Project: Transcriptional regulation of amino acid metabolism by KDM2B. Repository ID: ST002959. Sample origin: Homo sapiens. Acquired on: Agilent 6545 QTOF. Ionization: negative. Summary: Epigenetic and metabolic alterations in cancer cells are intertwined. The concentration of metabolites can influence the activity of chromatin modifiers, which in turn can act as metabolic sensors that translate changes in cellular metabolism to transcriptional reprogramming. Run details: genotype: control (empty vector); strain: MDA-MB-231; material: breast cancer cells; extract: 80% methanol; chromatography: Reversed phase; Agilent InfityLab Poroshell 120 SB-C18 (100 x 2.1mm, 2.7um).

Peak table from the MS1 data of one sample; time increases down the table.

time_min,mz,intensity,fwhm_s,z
17.85,265.1480,3.8e4,7,-
17.86,371.0148,4.6e4,168,-
17.86,279.0480,4.3e4,6,-
17.86,411.2428,3.8e4,6,-
17.87,553.4949,4.7e4,15,1
17.89,103.9187,5.4e4,10,-
17.89,495.3181,5.3e4,50,-
17.89,509.3338,4.5e4,60,-
17.89,283.0003,4.4e4,53,-
17.89,449.0238,4.0e4,4,-
17.89,400.3426,4.0e4,6,-
17.92,449.0057,4.0e4,15,-
17.93,538.3848,5.2e4,50,-
17.93,303.0553,4.4e4,5,-
17.97,391.2523,8.1e4,49,-
17.99,228.9897,4.1e4,54,-
18.00,458.3753,2.9e5,46,1
18.00,435.2110,1.3e5,10,1
18.00,385.3144,8.9e4,43,-
18.00,279.0528,4.1e4,5,-
18.00,586.4365,4.1e4,53,-
18.01,417.3413,1.8e5,79,-
18.01,431.3191,8.5e4,100,-
18.01,469.0288,6.5e4,157,-
18.01,365.0237,5.0e4,147,-
18.01,613.3642,4.9e4,11,-
18.02,489.3623,9.6e4,34,-
18.03,525.3571,6.9e4,54,-
18.03,367.2643,6.2e4,3,-
18.03,570.4227,5.2e4,50,-
18.03,381.3370,5.1e4,5,-
18.03,303.0076,4.3e4,23,-
18.03,273.1269,3.9e4,8,-
18.03,449.0238,3.9e4,6,-
18.03,269.2123,3.8e4,15,-
18.04,401.3093,4.8e4,54,-
18.04,451.0384,4.8e4,5,-
18.04,279.0479,3.8e4,7,-
18.05,192.9281,1.6e5,293,-
18.05,189.9307,7.3e4,19,-
18.07,399.2754,1.2e5,5,1
18.07,437.0230,7.3e4,148,-
18.08,285.2435,2.1e5,4,1
18.08,307.1947,4.1e4,7,-
18.08,361.0112,3.9e4,183,-
18.09,418.3441,6.1e4,56,-
18.13,599.5295,7.1e4,23,-
18.14,615.4259,4.6e4,55,-
18.14,257.0056,4.4e4,121,-
18.14,435.0074,4.1e4,141,-
18.14,357.2645,3.8e4,8,-
18.15,614.4299,5.1e4,53,-
18.16,337.2049,2.6e5,8,1
18.16,355.2858,4.8e4,4,-
18.17,627.3781,4.7e4,39,-
18.18,451.0384,5.5e4,4,-
18.18,513.0179,4.0e4,90,-
18.19,551.4027,6.5e4,55,-
18.19,497.0244,4.5e4,54,-
18.19,128.9955,6.4e4,64,-
18.19,353.0039,5.5e4,97,-
18.20,327.2538,8.1e4,4,-
18.20,347.0335,3.7e4,5,-
18.23,345.2650,6.8e4,3,-
18.23,367.2461,5.9e4,4,-
18.25,201.0218,4.5e4,7,-
18.25,479.0330,3.9e4,72,-
18.25,630.4412,4.5e4,57,-
18.25,435.0072,3.8e4,7,-
18.27,170.8696,7.9e4,64,-
18.27,585.4346,5.3e4,21,-
18.27,629.4443,4.1e4,38,-
18.27,501.4147,1.7e5,18,1
18.27,613.4286,6.4e4,20,-
18.27,405.2652,4.9e4,3,-
18.27,500.4185,4.2e4,16,-
18.27,411.0084,3.9e4,96,-
18.27,584.4380,3.8e4,35,-
18.28,329.2692,9.9e4,8,1
18.28,491.3865,9.3e4,8,1
18.28,612.4319,7.6e4,10,-
18.28,193.8568,6.5e4,8,-
18.28,191.8594,5.2e4,6,-
18.28,110.9838,4.7e4,5,-
18.28,501.0366,4.4e4,67,-
18.28,128.8767,3.9e4,54,-
18.29,429.1943,1.6e5,7,1
18.29,269.0059,6.1e4,110,-
18.29,442.2841,5.2e4,8,-
18.29,487.2873,3.8e4,6,-
18.31,571.4185,7.5e4,34,-
18.31,443.2799,6.8e4,8,1
18.31,656.4388,5.2e4,12,-
18.31,331.0221,4.9e4,35,-
18.31,273.1269,4.9e4,6,-
18.31,363.0281,4.4e4,18,-
18.32,291.0069,2.0e5,92,-
18.32,349.0123,5.8e4,50,-
18.32,447.0269,5.1e4,72,-
18.32,172.8667,4.9e4,66,-
18.33,307.1942,3.8e5,8,1
18.34,345.2816,9.5e4,7,-
18.34,315.0273,4.7e4,125,-
18.35,385.0104,4.5e4,36,-
18.36,355.0199,1.2e5,271,-
18.36,303.0074,5.2e4,10,-
18.36,257.0053,4.8e4,27,-
18.36,413.0246,4.2e4,118,-
18.40,451.0378,4.7e4,12,-
18.41,449.0058,5.3e4,33,-
18.41,495.0282,4.7e4,68,-
18.41,467.0143,4.3e4,118,-
18.41,547.0207,4.0e4,115,-
18.41,395.0137,3.8e4,36,-
18.41,397.0105,3.7e4,7,-
18.42,473.0042,5.1e4,145,-
18.44,337.0288,9.0e4,164,-
18.45,223.0196,1.2e5,434,-
18.45,483.0079,5.3e4,117,-
18.45,403.0209,4.0e4,34,-
18.45,435.0073,3.9e4,15,-
18.46,415.0209,5.5e4,159,-
18.46,408.9919,4.8e4,126,-
18.47,323.0137,1.4e5,282,-
18.47,381.2310,1.2e5,8,1
18.47,103.9187,5.7e4,11,-
18.47,348.0919,4.1e4,16,-
18.47,384.9938,4.0e4,24,-
18.47,561.0364,3.7e4,63,-
18.48,373.0104,1.4e5,144,1
18.48,397.0297,4.7e4,90,-
18.50,429.0360,4.4e4,42,-
18.50,403.0018,4.1e4,14,-
18.51,241.0104,2.2e5,253,-
18.53,299.0161,6.2e4,85,-
18.53,381.0184,5.8e4,79,-
18.53,440.9981,5.5e4,74,-
18.54,148.9175,5.2e4,29,-
18.54,451.0381,4.3e4,6,-
18.55,170.9862,8.0e4,50,-
18.55,301.0120,7.4e4,75,-
18.55,152.9958,5.8e4,80,-
18.55,126.9998,5.6e4,124,-
18.55,107.0199,3.9e4,7,-
18.57,242.9429,8.6e4,47,-
18.58,209.0033,2.1e5,146,1
18.58,160.9754,1.0e5,22,-
18.58,351.0087,8.8e4,173,-
18.58,317.0067,7.6e4,54,-
18.58,138.9999,4.7e4,23,-
18.59,291.0657,3.2e5,32,-
18.59,289.0731,3.0e5,38,-
18.59,226.9942,2.5e5,87,-
18.59,92.9942,1.8e5,45,-
18.59,144.0316,1.3e5,35,-
18.59,295.0602,1.2e5,30,-
18.59,286.9964,9.8e4,48,-
18.59,164.0409,9.1e4,42,-
18.59,146.0300,7.6e4,53,-
18.59,399.0089,6.8e4,77,-
18.59,308.0796,5.0e4,24,-
18.59,417.0001,4.9e4,33,-
18.59,481.0124,4.1e4,74,-
18.60,110.9743,7.9e4,25,-
18.60,126.8797,5.8e4,94,-
18.60,283.0211,4.0e4,16,-
18.61,367.0029,5.6e4,154,-
18.62,116.9986,3.9e5,28,-
18.62,245.0658,3.0e5,40,-
18.62,163.0043,2.3e5,30,-
18.62,145.0280,1.7e5,23,-
18.62,333.0803,1.7e5,30,-
18.62,244.0692,8.1e4,35,-
18.62,152.9983,5.6e4,20,-
18.62,347.0951,4.4e4,20,-
18.64,334.0758,2.0e5,36,-
18.64,172.0266,1.5e5,30,-
18.64,288.0769,1.1e5,32,-
18.65,140.9926,3.9e5,55,-
18.65,173.0230,2.0e5,19,-
18.65,165.0373,1.9e5,52,-
18.65,144.9907,1.6e5,93,-
18.65,185.0059,6.2e4,121,-
18.65,362.0746,3.9e4,26,-
18.67,230.0537,2.9e5,41,-
18.67,149.0228,2.3e5,39,-
18.67,194.9875,2.0e5,44,-
18.67,139.9963,1.9e5,52,-
18.67,294.0643,1.8e5,34,-
18.67,142.9895,1.2e5,51,-
18.67,201.0219,1.1e5,33,-
18.67,285.0007,9.7e4,29,-
18.67,302.0498,4.3e4,41,-
18.67,248.5812,4.2e4,18,-
18.68,250.0568,3.6e5,32,-
18.68,251.0533,2.7e5,37,-
18.68,265.0324,2.5e5,45,-
18.68,252.9671,7.4e4,8,-
18.68,267.0098,6.4e4,56,-
18.68,160.0265,6.4e4,24,-
18.70,148.0266,1.7e5,39,-
18.70,133.0106,1.5e5,42,-
18.70,320.8863,7.0e4,51,-
18.71,321.0569,3.7e5,40,-
18.71,176.0217,3.7e5,273,-
18.71,202.0185,2.7e5,34,-
18.71,118.0351,2.6e5,52,-
18.71,161.0058,1.2e5,4,-
18.71,293.0684,1.0e5,27,-
18.71,345.0604,8.1e4,32,-
18.71,251.9684,7.6e4,20,2
18.71,351.0477,6.5e4,23,-
18.71,310.0237,3.8e4,15,-
18.72,170.8320,1.6e5,34,-
18.72,335.0726,1.3e5,33,-
18.72,349.0553,1.2e5,39,-
18.72,129.0196,1.1e5,33,-
18.72,215.0417,9.4e4,41,-
18.73,274.0607,3.7e5,44,-
18.73,264.0365,3.0e5,40,-
18.73,193.0294,1.9e5,34,-
18.73,292.0313,1.1e5,22,-
18.73,296.6169,6.7e4,6,-
18.73,141.9932,6.2e4,57,-
18.73,324.0555,4.7e4,22,-
18.73,229.0570,4.6e4,19,-
18.73,344.0639,4.4e4,26,-
18.74,318.0676,2.0e5,38,-
18.74,187.0424,1.5e5,36,-
18.74,364.0678,7.3e4,30,-
18.74,360.0720,4.6e4,31,-
18.74,415.0644,4.5e4,20,-
18.74,239.0330,4.4e4,10,-
18.75,96.9680,3.6e5,56,-
18.75,332.0408,1.3e5,35,-
18.75,168.8351,1.1e5,29,-
18.75,162.0421,9.3e4,37,-
18.75,110.9838,5.3e4,23,-
18.77,157.0146,2.6e5,38,-
18.77,173.0267,2.4e5,39,-
18.77,207.0458,1.8e5,41,-
18.77,346.0562,1.1e5,37,-
18.77,172.8288,7.2e4,37,-
18.77,330.0484,6.2e4,35,-
18.77,208.0449,5.7e4,27,-
18.77,372.0533,3.9e4,30,-
18.78,237.0375,3.4e5,38,-
18.78,363.0714,6.1e4,34,-
18.79,350.0514,1.3e5,40,-
18.80,178.0170,3.3e5,36,-
18.80,192.0332,2.1e5,38,-
18.80,303.0554,9.4e4,48,-
18.80,288.0338,8.0e4,26,-
18.81,281.0445,2.1e5,36,-
18.81,160.9753,1.1e5,23,-
18.81,287.0381,5.7e4,30,-
18.82,280.0481,3.1e5,39,-
18.82,331.0446,1.1e5,37,-
18.82,348.0587,6.4e4,30,-
18.83,279.0528,1.7e5,32,-
18.84,132.0128,8.3e4,44,-
18.84,402.0442,4.3e4,27,-
18.86,238.0365,5.8e4,34,-
18.86,358.0375,3.9e4,33,-
18.86,222.0243,9.0e4,34,-
18.86,191.9313,5.6e4,73,-
18.86,107.0138,4.3e4,59,-
18.86,400.0521,4.1e4,23,-
18.88,160.0264,5.5e4,15,-
18.88,317.0061,3.7e4,6,-
18.89,194.0293,9.7e4,30,-
18.90,416.0603,4.2e4,22,-
18.92,132.8665,1.1e5,38,-
18.95,238.9961,5.4e4,38,-
18.96,401.0488,4.9e4,22,-
18.99,103.9187,6.3e4,23,-
18.99,196.9845,6.0e4,39,-
19.00,293.0445,7.8e4,27,-
19.00,170.9899,7.6e4,48,-
19.00,134.8635,7.4e4,30,-
19.00,252.9935,5.1e4,27,-
19.00,524.9285,3.8e4,21,-
19.01,186.9328,4.3e4,56,-
19.04,222.9838,6.6e4,27,-
19.05,144.9904,8.7e4,25,-
19.05,291.0519,6.4e4,20,-
19.09,221.9020,1.1e5,37,-
19.10,292.0484,1.1e5,31,-
19.11,207.0288,7.5e4,30,-
19.13,201.9314,9.9e4,20,-
19.14,103.9187,5.7e4,5,-
19.16,206.0325,6.0e4,23,-
19.17,223.8992,4.7e4,22,-
19.19,164.9262,8.1e4,12,-
19.24,164.8349,8.2e4,4,-
19.24,173.0442,4.6e4,28,-
19.24,590.9271,3.9e4,42,-
19.28,103.9187,4.6e4,7,-
19.29,221.9459,1.4e5,51,-
19.29,247.0451,6.1e4,13,-
19.33,101.0228,8.0e4,39,-
19.33,403.5548,4.7e4,31,-
19.33,426.0221,1.2e5,39,1
19.37,402.9940,5.6e4,50,-
19.40,138.9835,5.0e4,62,-
19.41,209.0274,5.0e4,66,-
19.44,382.5499,1.1e5,39,-
19.44,248.0411,9.1e4,12,-
19.45,442.0176,4.8e4,60,-
19.47,188.0215,4.1e4,41,-
19.53,234.0254,7.8e4,38,-
19.53,235.0217,6.3e4,35,-
19.56,190.0178,5.2e4,20,-
19.58,163.0408,1.1e5,86,-
19.63,206.9719,4.0e4,4,-
19.73,604.9050,5.0e4,161,-
19.74,567.9146,1.1e5,66,1
19.79,189.9306,4.4e4,5,-
19.81,196.8839,5.3e4,41,-
19.82,98.9543,1.4e5,60,-
19.83,192.9277,6.8e4,7,-
19.86,193.0155,6.4e4,7,-
19.87,207.0308,3.7e4,5,-
19.89,135.0093,4.3e4,68,-
19.92,196.0344,3.7e4,93,-
19.94,193.0155,6.6e4,4,-
19.94,164.0236,4.0e4,59,-
19.97,189.9306,4.5e4,9,-
19.99,505.9876,2.2e5,107,-
20.01,170.9402,4.1e4,227,-
20.02,197.9391,4.5e4,136,-
20.02,521.9839,4.2e4,87,-
20.07,289.0580,1.0e5,99,-
20.10,193.0155,6.4e4,7,-
20.16,192.9276,6.5e4,2,-
20.22,193.0155,7.0e4,5,-
20.34,193.0154,6.5e4,3,-
20.40,192.9277,7.2e4,10,-
20.47,193.0154,6.5e4,4,-
20.77,102.9472,5.8e4,27,-
20.82,174.0079,7.2e4,68,-
21.23,116.9270,1.0e5,15,-
21.26,102.9472,5.5e4,13,-
21.30,117.0179,1.1e5,3,-
21.37,103.0386,5.9e4,15,-
21.38,102.9473,5.7e4,8,-
21.42,117.0179,1.0e5,4,-
21.46,116.9270,1.1e5,8,-
21.70,116.9270,1.0e5,11,-
21.71,163.0409,5.4e4,15,-
21.80,103.0386,5.7e4,8,-
21.82,163.0043,4.9e4,5,-
21.87,102.9472,5.7e4,4,-
21.97,163.0045,4.6e4,5,-
22.01,103.0386,5.8e4,10,-
22.07,102.9473,5.4e4,3,-
22.10,163.0409,5.3e4,7,-
22.26,163.0409,5.1e4,3,-
22.29,103.0386,6.6e4,36,-
22.41,163.0045,4.6e4,7,-
22.42,102.9474,5.5e4,7,-
22.59,117.0179,1.1e5,97,-
22.63,163.0045,4.8e4,12,-
22.64,102.9474,5.2e4,4,-
22.73,162.9852,5.3e4,10,-
22.93,103.0386,5.7e4,9,-
22.96,162.9852,5.3e4,4,-
23.12,103.0386,6.0e4,8,-
23.12,162.9849,5.5e4,9,-
23.13,116.9270,9.2e4,5,-
23.27,163.0045,4.5e4,4,-
23.42,163.0044,4.8e4,9,-
23.46,162.9850,5.5e4,10,-
23.49,117.0179,1.0e5,223,-
23.49,103.0386,6.0e4,29,-
23.64,162.9850,5.3e4,12,-
23.81,162.9849,5.2e4,17,-
23.92,116.9270,8.4e4,7,-
23.94,102.9473,7.2e4,83,-
24.09,221.8509,1.4e5,466,-
24.15,163.0045,4.6e4,12,-
24.39,162.9851,5.2e4,10,-
24.48,163.0043,4.6e4,4,-
24.90,163.0046,4.7e4,18,-
25.13,162.9851,5.8e4,8,-
25.37,163.0046,5.1e4,19,-
25.57,163.0047,4.8e4,3,-
25.61,102.9474,6.1e4,35,-
25.71,163.0047,4.5e4,6,-
25.91,102.9473,5.5e4,8,-
25.92,162.9849,5.2e4,4,-
26.12,162.9852,5.4e4,15,-
26.57,162.9851,5.8e4,10,-
26.82,162.9851,5.7e4,10,-
27.04,162.9850,5.9e4,73,-
27.10,116.9270,8.8e4,6,-
27.28,117.0179,9.4e4,49,-
27.97,103.0386,6.2e4,125,-
28.21,102.9473,7.5e4,40,-
28.27,162.9850,5.4e4,13,-
28.46,163.0044,4.4e4,3,-
28.78,103.0386,5.6e4,9,-
28.95,116.9270,8.7e4,8,-
29.02,117.0179,9.5e4,22,-
29.04,162.9851,5.8e4,35,-
29.18,117.0179,9.6e4,14,-
29.29,162.9852,5.5e4,11,-
29.39,142.9950,4.7e4,100,-
29.44,117.0178,8.9e4,19,-
29.60,162.9851,6.0e4,29,-
